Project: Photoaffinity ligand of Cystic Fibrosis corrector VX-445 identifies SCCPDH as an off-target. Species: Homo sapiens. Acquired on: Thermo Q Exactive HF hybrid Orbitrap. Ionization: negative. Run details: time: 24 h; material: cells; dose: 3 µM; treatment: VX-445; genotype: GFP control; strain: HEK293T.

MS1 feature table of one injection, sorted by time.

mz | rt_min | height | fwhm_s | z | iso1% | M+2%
94.995 | 4.01 | 8.5e4 | 3 | - | - | -
106.040 | 4.01 | 4.1e4 | 1 | - | - | -
255.026 | 4.01 | 3.0e4 | 17 | - | - | -
98.907 | 4.01 | 2.9e4 | 14 | - | - | -
141.016 | 4.01 | 2.4e4 | 10 | - | - | -
144.991 | 4.02 | 7.9e4 | 18 | - | - | -
188.092 | 4.02 | 4.0e4 | 6 | - | - | -
419.032 | 4.02 | 3.4e4 | 18 | - | - | -
257.005 | 4.02 | 3.1e4 | 28 | - | - | -
102.056 | 4.02 | 2.7e4 | 5 | - | - | -
214.151 | 4.02 | 2.5e4 | 15 | - | - | -
214.033 | 4.02 | 4.8e4 | 5 | - | - | -
383.015 | 4.02 | 3.8e4 | 21 | - | - | -
139.984 | 4.03 | 1.0e5 | 11 | - | - | -
146.987 | 4.03 | 4.7e4 | 27 | - | - | -
258.059 | 4.03 | 3.2e4 | 5 | - | - | -
135.006 | 4.03 | 2.5e4 | 18 | - | - | -
451.038 | 4.04 | 2.4e4 | 18 | - | - | -
186.922 | 4.04 | 2.3e4 | 14 | - | - | -
104.995 | 4.04 | 2.2e4 | 19 | - | - | -
160.841 | 4.08 | 6.1e4 | 7 | - | - | -
84.009 | 4.09 | 2.3e4 | 22 | - | - | -
162.838 | 4.09 | 5.7e4 | 6 | - | - | -
106.040 | 4.11 | 8.3e4 | 1 | - | - | -
146.965 | 4.12 | 5.2e4 | 5 | - | - | -
165.076 | 4.12 | 3.4e4 | 5 | - | - | -
94.995 | 4.13 | 5.0e4 | 8 | - | - | -
475.023 | 4.13 | 2.4e4 | 12 | - | - | -
407.037 | 4.16 | 5.3e4 | 8 | - | - | -
189.040 | 4.17 | 5.3e4 | 6 | - | - | -
416.992 | 4.17 | 3.0e4 | 8 | - | - | -
339.049 | 4.19 | 2.1e5 | 9 | - | - | -
361.093 | 4.19 | 3.6e4 | 8 | - | - | -
383.075 | 4.19 | 3.5e4 | 7 | - | - | -
334.057 | 4.20 | 1.0e5 | 7 | 1 | 18 | -
566.116 | 4.20 | 4.1e4 | 7 | 1 | 23 | -
340.052 | 4.20 | 2.6e4 | 8 | - | - | -
271.053 | 4.20 | 2.4e4 | 5 | - | - | -
385.055 | 4.21 | 4.0e4 | 7 | 1 | 17 | -
837.183 | 4.21 | 3.5e4 | 6 | 1 | 41 | -
565.113 | 4.23 | 1.7e5 | 7 | - | - | -
542.134 | 4.23 | 3.0e4 | 6 | - | - | -
633.101 | 4.23 | 5.4e4 | 7 | - | - | -
271.053 | 4.23 | 2.6e4 | 4 | - | - | -
859.166 | 4.23 | 2.4e4 | 5 | - | - | -
432.130 | 4.23 | 4.4e4 | 4 | - | - | -
815.202 | 4.23 | 4.0e4 | 6 | 1 | 44 | -
160.061 | 4.25 | 1.9e5 | 7 | 1 | 7 | -
187.860 | 4.26 | 5.7e4 | 1 | - | - | -
623.072 | 4.26 | 3.6e4 | 3 | - | - | -
189.857 | 4.26 | 3.1e4 | 2 | - | - | -
431.903 | 4.27 | 2.3e4 | 2 | - | - | -
329.020 | 4.27 | 7.8e4 | 4 | 1 | 12 | 30
601.090 | 4.27 | 4.5e4 | 4 | 1 | 30 | 38
315.833 | 4.27 | 3.8e4 | 2 | - | - | -
261.088 | 4.27 | 2.8e4 | 7 | - | - | -
317.830 | 4.27 | 2.5e4 | 2 | - | - | -
386.979 | 4.28 | 2.2e4 | 4 | - | - | -
94.925 | 4.28 | 1.1e5 | 1 | - | - | -
125.873 | 4.29 | 1.9e5 | 2 | - | - | -
196.811 | 4.29 | 1.5e5 | 2 | - | - | -
161.849 | 4.30 | 4.4e4 | 3 | - | - | -
364.997 | 4.30 | 3.6e4 | 3 | - | - | -
199.800 | 4.30 | 3.3e4 | 1 | - | - | -
579.108 | 4.30 | 2.2e5 | 4 | 1 | 29 | 38
179.840 | 4.30 | 1.5e5 | 2 | - | - | -
213.889 | 4.30 | 6.2e4 | 3 | - | - | -
183.834 | 4.30 | 4.4e4 | 2 | - | - | -
199.799 | 4.30 | 3.4e4 | 3 | - | - | -
217.865 | 4.30 | 2.7e4 | 4 | - | - | -
271.053 | 4.30 | 2.7e4 | 2 | - | - | -
149.045 | 4.30 | 2.6e4 | 10 | - | - | -
578.111 | 4.30 | 2.2e4 | 4 | - | - | -
127.869 | 4.30 | 1.8e5 | 2 | - | - | -
181.837 | 4.30 | 1.4e5 | 2 | - | - | -
168.077 | 4.30 | 5.7e4 | 3 | - | - | -
215.886 | 4.30 | 4.6e4 | 3 | - | - | -
197.038 | 4.30 | 3.3e4 | 3 | - | - | -
232.931 | 4.30 | 2.7e4 | 7 | - | - | -
127.870 | 4.31 | 1.7e5 | 3 | - | - | -
146.045 | 4.31 | 1.6e5 | 1 | - | - | -
209.833 | 4.31 | 1.2e5 | 2 | - | - | -
163.846 | 4.31 | 3.5e4 | 3 | - | - | -
129.866 | 4.31 | 3.0e4 | 3 | - | - | -
161.842 | 4.31 | 2.2e5 | 2 | - | - | -
270.065 | 4.31 | 1.9e5 | 12 | 1 | 16 | 7
215.868 | 4.31 | 4.5e4 | 3 | - | - | -
199.035 | 4.31 | 3.5e4 | 3 | - | - | -
280.070 | 4.31 | 2.9e4 | 3 | - | - | -
254.997 | 4.31 | 2.3e4 | 1 | - | - | -
308.042 | 4.32 | 2.2e5 | 4 | - | - | -
306.041 | 4.32 | 6.7e4 | 4 | - | - | -
118.000 | 4.32 | 6.7e4 | 5 | - | - | -
136.862 | 4.32 | 5.7e4 | 5 | - | - | -
150.886 | 4.32 | 3.8e4 | 3 | - | - | -
263.889 | 4.32 | 2.6e4 | 4 | - | - | -
196.811 | 4.32 | 1.6e5 | 6 | - | - | -
139.019 | 4.32 | 1.1e5 | 12 | - | - | -
132.867 | 4.33 | 2.3e5 | 3 | - | - | -
303.050 | 4.33 | 5.2e4 | 3 | - | - | -
102.019 | 4.33 | 2.3e4 | 5 | - | - | -
134.894 | 4.33 | 1.6e5 | 3 | - | - | -
267.073 | 4.33 | 1.4e5 | 12 | - | - | -
116.003 | 4.33 | 1.0e5 | 5 | - | - | -
197.813 | 4.33 | 6.3e4 | 4 | - | - | -
152.883 | 4.33 | 3.6e4 | 4 | - | - | -
305.047 | 4.33 | 2.4e4 | 3 | - | - | -
379.003 | 4.33 | 2.3e4 | 4 | - | - | -
96.969 | 4.34 | 2.3e5 | 2 | - | - | -
199.810 | 4.34 | 3.0e4 | 3 | - | - | -
320.998 | 4.34 | 2.4e4 | 3 | - | - | -
445.032 | 4.34 | 2.3e4 | 7 | - | - | -
160.837 | 4.34 | 4.3e4 | 4 | - | - | -
297.065 | 4.34 | 2.7e4 | 5 | - | - | -
159.844 | 4.35 | 1.6e5 | 6 | - | - | -
351.102 | 4.35 | 1.1e5 | 6 | - | - | -
302.991 | 4.35 | 2.8e4 | 11 | - | - | -
134.864 | 4.36 | 2.0e5 | 13 | - | - | -
136.862 | 4.36 | 9.9e4 | 4 | - | - | -
197.813 | 4.36 | 5.1e4 | 6 | - | - | -
220.987 | 4.36 | 5.0e4 | 3 | - | - | -
197.802 | 4.36 | 4.6e4 | 2 | - | - | -
123.901 | 4.36 | 4.0e4 | 6 | - | - | -
94.995 | 4.36 | 3.2e4 | 1 | - | - | -
191.069 | 4.36 | 3.1e4 | 5 | - | - | -
505.011 | 4.36 | 2.5e4 | 6 | - | - | -
178.858 | 4.36 | 2.2e4 | 2 | - | - | -
174.839 | 4.36 | 5.7e4 | 6 | - | - | -
168.835 | 4.36 | 4.9e4 | 4 | - | - | -
367.003 | 4.36 | 4.1e4 | 14 | - | - | -
170.833 | 4.37 | 8.4e4 | 13 | - | - | -
387.079 | 4.37 | 5.2e4 | 5 | - | - | -
192.076 | 4.37 | 5.2e4 | 4 | - | - | -
195.805 | 4.37 | 3.1e4 | 3 | - | - | -
249.019 | 4.37 | 3.1e4 | 2 | - | - | -
515.015 | 4.37 | 2.4e4 | 9 | - | - | -
110.024 | 4.37 | 2.3e4 | 6 | - | - | -
102.056 | 4.37 | 7.0e4 | 5 | - | - | -
229.134 | 4.37 | 6.6e4 | 5 | - | - | -
226.048 | 4.37 | 5.1e4 | 5 | - | - | -
349.013 | 4.37 | 4.8e4 | 11 | - | - | -
481.013 | 4.37 | 2.7e4 | 15 | - | - | -
352.105 | 4.37 | 2.6e4 | 7 | - | - | -
321.018 | 4.37 | 2.4e4 | 11 | - | - | -
221.902 | 4.37 | 1.4e5 | 16 | - | - | -
170.987 | 4.37 | 4.5e4 | 12 | - | - | -
335.796 | 4.37 | 3.1e4 | 10 | - | - | -
417.000 | 4.37 | 2.7e4 | 4 | - | - | -
119.907 | 4.37 | 2.3e4 | 6 | - | - | -
168.836 | 4.38 | 5.3e4 | 4 | - | - | -
283.817 | 4.38 | 2.5e4 | 10 | - | - | -
389.076 | 4.38 | 2.4e4 | 4 | - | - | -
451.039 | 4.38 | 2.3e4 | 2 | - | - | -
138.859 | 4.38 | 2.3e4 | 4 | - | - | -
134.894 | 4.38 | 2.3e5 | 5 | - | - | -
163.839 | 4.38 | 2.2e5 | 14 | - | - | -
134.865 | 4.38 | 1.4e5 | 13 | - | - | -
165.836 | 4.38 | 6.0e4 | 13 | - | - | -
288.908 | 4.38 | 3.6e4 | 3 | - | - | -
286.996 | 4.38 | 2.9e4 | 8 | - | - | -
415.021 | 4.38 | 2.2e4 | 6 | - | - | -
135.894 | 4.39 | 3.3e4 | 8 | - | - | -
254.990 | 4.39 | 2.2e4 | 4 | - | - | -
166.832 | 4.39 | 2.1e5 | 9 | - | - | -
333.799 | 4.39 | 2.3e4 | 9 | - | - | -
267.010 | 4.40 | 6.0e4 | 12 | - | - | -
174.946 | 4.40 | 5.7e4 | 8 | - | - | -
252.994 | 4.40 | 4.8e4 | 12 | - | - | -
334.997 | 4.40 | 4.2e4 | 10 | - | - | -
363.029 | 4.40 | 4.1e4 | 1 | - | - | -
154.868 | 4.40 | 3.7e4 | 6 | - | - | -
137.873 | 4.40 | 3.6e4 | 10 | - | - | -
128.034 | 4.40 | 2.9e4 | 8 | - | - | -
140.975 | 4.40 | 2.6e4 | 8 | - | - | -
180.859 | 4.40 | 2.4e4 | 11 | - | - | -
217.013 | 4.40 | 2.3e4 | 8 | - | - | -
210.930 | 4.40 | 5.7e4 | 6 | - | - | -
285.000 | 4.40 | 5.7e4 | 13 | - | - | -
208.934 | 4.41 | 1.7e5 | 7 | - | - | -
187.072 | 4.41 | 6.2e4 | 6 | - | - | -
299.016 | 4.41 | 4.6e4 | 12 | - | - | -
195.816 | 4.41 | 3.3e4 | 2 | - | - | -
217.083 | 4.41 | 3.1e4 | 7 | - | - | -
194.905 | 4.41 | 2.4e4 | 7 | - | - | -
232.924 | 4.41 | 2.3e4 | 9 | - | - | -
235.003 | 4.41 | 5.6e4 | 12 | - | - | -
340.683 | 4.41 | 7.1e4 | 9 | - | - | -
269.005 | 4.41 | 2.3e4 | 5 | - | - | -
342.680 | 4.42 | 5.5e4 | 9 | - | - | -
323.107 | 4.42 | 3.6e4 | 3 | - | - | -
431.016 | 4.42 | 3.3e4 | 4 | - | - | -
169.833 | 4.42 | 3.1e4 | 12 | - | - | -
525.303 | 4.42 | 2.5e4 | 6 | - | - | -
136.862 | 4.42 | 9.4e4 | 8 | - | - | -
213.879 | 4.42 | 3.1e4 | 5 | - | - | -
154.947 | 4.42 | 2.8e4 | 8 | - | - | -
384.994 | 4.42 | 2.6e4 | 11 | - | - | -
87.973 | 4.42 | 2.3e4 | 8 | - | - | -
136.891 | 4.43 | 8.5e4 | 12 | - | - | -
172.957 | 4.43 | 5.5e4 | 4 | - | - | -
174.953 | 4.43 | 4.2e4 | 8 | - | - | -
139.870 | 4.43 | 3.6e4 | 4 | - | - | -
399.009 | 4.43 | 3.5e4 | 12 | - | - | -
142.972 | 4.43 | 3.3e4 | 7 | - | - | -
236.929 | 4.43 | 3.1e4 | 8 | - | - | -
344.677 | 4.43 | 2.6e4 | 7 | - | - | -
268.901 | 4.43 | 2.4e4 | 8 | - | - | -
219.845 | 4.43 | 1.9e5 | 13 | - | - | -
155.865 | 4.43 | 1.4e5 | 11 | - | - | -
524.299 | 4.43 | 7.4e4 | 7 | - | - | -
210.931 | 4.43 | 5.5e4 | 3 | - | - | -
220.987 | 4.43 | 4.9e4 | 9 | - | - | -
331.022 | 4.43 | 3.1e4 | 4 | - | - | -
265.851 | 4.43 | 2.4e4 | 8 | - | - | -
160.845 | 4.44 | 5.7e4 | 4 | - | - | -
413.025 | 4.44 | 3.3e4 | 4 | - | - | -
306.704 | 4.44 | 3.0e4 | 6 | - | - | -
167.836 | 4.44 | 2.8e4 | 4 | - | - | -
473.004 | 4.44 | 2.7e4 | 11 | - | - | -
117.018 | 4.44 | 2.5e4 | 10 | - | - | -
469.029 | 4.44 | 2.2e4 | 4 | - | - | -
286.912 | 4.44 | 4.6e4 | 8 | - | - | -
338.686 | 4.44 | 4.1e4 | 7 | - | - | -
147.029 | 4.44 | 3.2e4 | 2 | - | - | -
136.861 | 4.44 | 2.9e4 | 6 | - | - | -
128.891 | 4.44 | 2.5e4 | 10 | - | - | -
259.823 | 4.44 | 2.3e4 | 9 | - | - | -
100.933 | 4.45 | 5.1e4 | 14 | - | - | -
185.006 | 4.45 | 3.4e4 | 10 | - | - | -
153.868 | 4.45 | 2.0e5 | 11 | - | - | -
174.839 | 4.45 | 6.4e4 | 8 | - | - | -
168.836 | 4.45 | 5.5e4 | 1 | - | - | -
304.707 | 4.45 | 3.4e4 | 9 | - | - | -
164.996 | 4.45 | 2.3e4 | 6 | - | - | -
191.816 | 4.45 | 5.0e4 | 8 | - | - | -
297.823 | 4.45 | 2.5e4 | 4 | - | - | -
317.830 | 4.46 | 5.4e4 | 8 | - | - | -
160.837 | 4.46 | 4.9e4 | 4 | - | - | -
223.839 | 4.46 | 2.7e4 | 7 | - | - | -
212.927 | 4.46 | 2.6e4 | 8 | - | - | -
453.018 | 4.46 | 2.2e4 | 6 | - | - | -
315.833 | 4.46 | 7.0e4 | 11 | - | - | -
157.862 | 4.46 | 2.9e4 | 9 | - | - | -
177.859 | 4.47 | 2.3e4 | 12 | - | - | -
531.009 | 4.47 | 2.3e4 | 7 | - | - | -
240.990 | 4.47 | 2.2e4 | 14 | - | - | -
256.822 | 4.47 | 1.4e5 | 14 | 1 | 23 | -
166.017 | 4.47 | 1.0e5 | 9 | - | - | -
160.838 | 4.47 | 5.5e4 | 6 | - | - | -
317.006 | 4.47 | 5.2e4 | 11 | - | - | -
197.802 | 4.47 | 4.9e4 | 4 | - | - | -
162.844 | 4.47 | 3.3e4 | 8 | - | - | -
358.995 | 4.47 | 2.5e4 | 5 | - | - | -
215.032 | 4.47 | 2.4e4 | 8 | - | - | -
132.945 | 4.48 | 1.2e5 | 12 | - | - | -
78.959 | 4.48 | 1.2e5 | 12 | - | - | -
223.900 | 4.48 | 4.4e4 | 14 | - | - | -
173.842 | 4.48 | 2.6e4 | 7 | - | - | -
177.844 | 4.48 | 2.6e4 | 10 | - | - | -
202.997 | 4.48 | 4.5e4 | 11 | - | - | -
167.836 | 4.48 | 2.5e4 | 3 | - | - | -
258.819 | 4.48 | 1.4e5 | 13 | - | - | -
188.981 | 4.48 | 2.6e4 | 12 | - | - | -
134.942 | 4.49 | 5.0e4 | 7 | - | - | -
172.829 | 4.49 | 4.7e4 | 11 | - | - | -
346.056 | 4.49 | 3.2e4 | 6 | - | - | -
307.002 | 4.49 | 2.5e4 | 2 | - | - | -
171.845 | 4.49 | 2.2e4 | 8 | - | - | -
260.816 | 4.49 | 5.0e4 | 10 | - | - | -
160.845 | 4.49 | 5.0e4 | 3 | - | - | -
297.869 | 4.49 | 3.6e4 | 4 | - | - | -
381.019 | 4.49 | 3.2e4 | 14 | - | - | -
168.831 | 4.50 | 1.6e5 | 13 | - | - | -
221.842 | 4.50 | 1.4e5 | 13 | - | - | -
465.199 | 4.50 | 5.0e4 | 7 | - | - | -
261.892 | 4.50 | 3.4e4 | 4 | - | - | -
174.828 | 4.50 | 2.5e4 | 3 | - | - | -
159.844 | 4.50 | 2.0e5 | 7 | - | - | -
253.827 | 4.50 | 1.4e5 | 13 | - | - | -
261.813 | 4.50 | 9.3e4 | 13 | - | - | -
72.943 | 4.50 | 7.9e4 | 7 | - | - | -
147.029 | 4.50 | 4.4e4 | 7 | - | - | -
170.829 | 4.50 | 3.0e4 | 9 | - | - | -
213.871 | 4.50 | 2.3e4 | 4 | - | - | -
298.996 | 4.50 | 2.2e4 | 4 | - | - | -
172.842 | 4.51 | 5.9e4 | 14 | - | - | -
195.805 | 4.51 | 5.1e4 | 8 | - | - | -
162.835 | 4.51 | 3.7e4 | 4 | - | - | -
491.016 | 4.51 | 2.6e4 | 2 | - | - | -
299.866 | 4.51 | 2.9e4 | 9 | - | - | -
159.844 | 4.52 | 1.9e5 | 2 | - | - | -
96.922 | 4.52 | 8.3e4 | 6 | - | - | -
195.806 | 4.52 | 4.4e4 | 3 | - | - | -
211.874 | 4.52 | 3.7e4 | 13 | - | - | -
228.990 | 4.52 | 2.7e4 | 1 | - | - | -
268.801 | 4.52 | 2.5e4 | 6 | - | - | -
154.880 | 4.52 | 2.5e4 | 3 | - | - | -
70.946 | 4.52 | 1.1e5 | 9 | - | - | -
195.816 | 4.52 | 6.2e4 | 4 | - | - | -
150.886 | 4.52 | 5.5e4 | 4 | - | - | -
177.912 | 4.52 | 4.0e4 | 16 | - | - | -
130.888 | 4.52 | 3.0e4 | 6 | - | - | -
254.997 | 4.52 | 2.7e4 | 4 | - | - | -
282.067 | 4.52 | 2.6e4 | 3 | - | - | -
496.268 | 4.52 | 2.5e4 | 5 | - | - | -
197.813 | 4.53 | 6.9e4 | 4 | - | - | -
152.883 | 4.53 | 6.1e4 | 5 | - | - | -
197.038 | 4.53 | 5.3e4 | 4 | - | - | -
278.073 | 4.53 | 3.2e4 | 3 | - | - | -
201.032 | 4.53 | 2.7e4 | 2 | - | - | -
116.003 | 4.53 | 2.2e5 | 3 | - | - | -
127.869 | 4.53 | 1.6e5 | 4 | - | - | -
118.000 | 4.53 | 1.2e5 | 4 | - | - | -
199.035 | 4.53 | 6.0e4 | 3 | - | - | -
280.070 | 4.53 | 4.5e4 | 3 | - | - | -
154.928 | 4.53 | 3.2e4 | 4 | - | - | -
118.899 | 4.53 | 2.3e4 | 16 | - | - | -
209.833 | 4.54 | 1.3e5 | 3 | - | - | -
161.849 | 4.54 | 5.5e4 | 2 | - | - | -
152.002 | 4.54 | 2.4e4 | 13 | - | - | -
129.866 | 4.54 | 2.4e4 | 4 | - | - | -
198.808 | 4.54 | 2.1e5 | 18 | - | - | -
179.840 | 4.54 | 1.5e5 | 2 | - | - | -
181.837 | 4.54 | 1.4e5 | 3 | - | - | -
197.802 | 4.54 | 6.4e4 | 2 | - | - | -
183.834 | 4.54 | 4.7e4 | 3 | - | - | -
163.846 | 4.54 | 3.8e4 | 3 | - | - | -
256.994 | 4.54 | 3.7e4 | 4 | - | - | -
597.305 | 4.54 | 3.4e4 | 9 | - | - | -
302.136 | 4.54 | 2.3e4 | 3 | - | - | -
195.806 | 4.55 | 4.9e4 | 2 | - | - | -
215.868 | 4.55 | 4.4e4 | 6 | - | - | -
160.837 | 4.55 | 2.7e4 | 1 | - | - | -
300.991 | 4.55 | 2.5e4 | 7 | - | - | -
203.844 | 4.55 | 2.2e4 | 3 | - | - | -
197.811 | 4.55 | 1.3e5 | 2 | - | - | -
203.798 | 4.55 | 9.1e4 | 7 | - | - | -
217.865 | 4.55 | 3.0e4 | 4 | - | - | -
213.889 | 4.55 | 4.7e4 | 3 | - | - | -
215.886 | 4.55 | 2.9e4 | 4 | - | - | -
441.681 | 4.56 | 3.4e4 | 2 | - | - | -
439.684 | 4.56 | 2.9e4 | 2 | - | - | -
195.816 | 4.57 | 3.9e4 | 3 | - | - | -
443.678 | 4.57 | 2.3e4 | 2 | - | - | -
119.946 | 4.57 | 2.7e4 | 8 | - | - | -
197.813 | 4.58 | 3.8e4 | 3 | - | - | -
315.833 | 4.59 | 5.1e4 | 5 | 1 | 15 | 76
102.957 | 4.60 | 4.0e4 | 5 | - | - | -
128.877 | 4.61 | 2.3e4 | 6 | - | - | -
187.860 | 4.62 | 7.4e4 | 5 | - | - | -
126.880 | 4.62 | 3.3e4 | 6 | - | - | -
141.867 | 4.62 | 3.2e4 | 4 | - | - | -
189.858 | 4.63 | 5.0e4 | 6 | - | - | -
190.928 | 4.64 | 5.6e4 | 14 | - | - | -
168.836 | 4.64 | 2.3e4 | 6 | - | - | -
136.862 | 4.65 | 7.5e4 | 8 | - | - | -
106.040 | 4.66 | 5.9e4 | 1 | - | - | -
246.015 | 4.66 | 3.3e4 | 7 | - | - | -
267.997 | 4.66 | 3.1e4 | 6 | - | - | -
278.026 | 4.66 | 4.2e4 | 5 | - | - | -
287.981 | 4.66 | 2.3e4 | 4 | - | - | -
256.044 | 4.67 | 2.9e4 | 6 | - | - | -
210.038 | 4.68 | 5.6e4 | 6 | - | - | -
399.102 | 4.68 | 2.7e4 | 4 | - | - | -
421.084 | 4.68 | 2.3e4 | 4 | - | - | -
144.066 | 4.69 | 6.1e4 | 7 | - | - | -
146.938 | 4.69 | 3.7e4 | 16 | - | - | -
170.045 | 4.69 | 3.4e4 | 7 | - | - | -
128.035 | 4.69 | 1.1e5 | 7 | 1 | 6 | -
182.990 | 4.69 | 2.8e4 | 6 | - | - | -
115.003 | 4.70 | 1.6e5 | 6 | - | - | -
106.041 | 4.71 | 4.5e4 | 1 | - | - | -
599.321 | 4.72 | 1.1e5 | 6 | 1 | 30 | -
271.062 | 4.76 | 1.3e5 | 8 | - | - | -
597.305 | 4.76 | 3.6e4 | 6 | - | - | -
146.965 | 4.77 | 4.2e4 | 7 | - | - | -
342.076 | 4.77 | 3.1e4 | 12 | - | - | -
503.180 | 4.77 | 2.2e4 | 9 | - | - | -
264.060 | 4.78 | 4.9e4 | 9 | - | - | -
259.001 | 4.80 | 5.2e4 | 19 | - | - | -
321.018 | 4.80 | 2.3e4 | 18 | - | - | -
435.192 | 4.80 | 1.0e5 | 8 | - | - | -
413.210 | 4.80 | 5.7e4 | 6 | - | - | -
432.173 | 4.80 | 3.4e4 | 8 | - | - | -
128.996 | 4.80 | 3.4e4 | 20 | - | - | -
401.005 | 4.80 | 2.9e4 | 24 | - | - | -
142.050 | 4.80 | 3.0e4 | 4 | - | - | -
185.006 | 4.80 | 2.8e4 | 13 | - | - | -
204.085 | 4.81 | 3.5e4 | 8 | - | - | -
180.989 | 4.81 | 2.7e4 | 40 | - | - | -
154.992 | 4.81 | 2.7e4 | 30 | - | - | -
381.019 | 4.81 | 2.6e4 | 20 | - | - | -
217.012 | 4.81 | 2.4e4 | 10 | - | - | -
415.021 | 4.81 | 2.4e4 | 21 | - | - | -
162.998 | 4.81 | 2.6e4 | 18 | - | - | -
116.050 | 4.82 | 6.8e4 | 7 | - | - | -
393.035 | 4.82 | 4.2e4 | 7 | - | - | -
186.998 | 4.82 | 2.9e4 | 13 | - | - | -
274.089 | 4.82 | 1.7e5 | 11 | - | - | -
129.018 | 4.82 | 7.3e4 | 9 | - | - | -
